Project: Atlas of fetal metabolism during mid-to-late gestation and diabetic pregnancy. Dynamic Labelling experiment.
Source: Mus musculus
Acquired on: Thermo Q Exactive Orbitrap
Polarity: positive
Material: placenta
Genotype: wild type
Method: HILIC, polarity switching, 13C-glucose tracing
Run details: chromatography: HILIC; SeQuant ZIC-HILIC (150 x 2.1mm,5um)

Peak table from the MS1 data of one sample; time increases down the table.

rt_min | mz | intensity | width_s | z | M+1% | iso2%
17.29 | 288.896 | 2.8e3 | 62 | - | - | -
17.35 | 240.930 | 9.0e3 | 249 | - | - | -
17.35 | 444.845 | 8.7e3 | 225 | - | - | -
17.35 | 322.878 | 8.0e3 | 128 | - | - | -
17.35 | 484.838 | 3.4e3 | 59 | - | - | -
17.35 | 209.060 | 2.9e3 | 41 | - | - | -
17.47 | 140.959 | 5.5e3 | 301 | - | - | -
17.47 | 199.096 | 3.3e3 | 24 | - | - | -
17.47 | 200.128 | 3.2e3 | 90 | - | - | -
17.47 | 99.044 | 3.2e3 | 83 | - | - | -
17.47 | 167.143 | 2.8e3 | 48 | - | - | -
17.47 | 97.040 | 2.3e3 | 24 | - | - | -
17.47 | 256.263 | 2.2e3 | 42 | - | - | -
17.53 | 227.102 | 4.5e3 | 342 | - | - | -
17.53 | 149.132 | 3.2e3 | 49 | - | - | -
17.53 | 113.090 | 2.9e3 | 55 | - | - | -
17.53 | 240.170 | 2.5e3 | 59 | - | - | -
17.58 | 136.021 | 4.8e4 | 28 | - | - | -
17.58 | 544.804 | 4.9e3 | 226 | - | - | -
17.58 | 220.925 | 4.9e3 | 275 | - | - | -
17.58 | 126.054 | 3.9e3 | 35 | - | - | -
17.58 | 528.828 | 3.5e3 | 100 | - | - | -
17.58 | 210.185 | 2.5e3 | 31 | - | - | -
17.64 | 326.880 | 3.8e3 | 171 | - | - | -
17.64 | 200.164 | 3.7e3 | 93 | - | - | -
17.64 | 418.892 | 2.7e3 | 35 | - | - | -
17.70 | 142.948 | 1.2e4 | 226 | - | - | -
17.70 | 85.065 | 2.6e3 | 38 | - | - | -
17.70 | 112.119 | 2.4e3 | 35 | - | - | -
17.76 | 256.058 | 5.2e3 | 314 | - | - | -
17.76 | 108.045 | 3.0e3 | 138 | - | - | -
17.76 | 213.036 | 2.4e3 | 45 | - | - | -
17.81 | 165.091 | 2.7e3 | 28 | - | - | -
17.81 | 253.179 | 2.7e3 | 14 | - | - | -
17.81 | 153.066 | 2.4e3 | 59 | - | - | -
17.87 | 95.061 | 7.3e4 | 79 | - | - | -
17.87 | 166.975 | 2.0e4 | 252 | - | - | -
17.87 | 316.187 | 1.2e4 | 239 | - | - | -
17.87 | 228.123 | 3.5e3 | 259 | - | - | -
17.87 | 379.873 | 3.2e3 | 62 | - | - | -
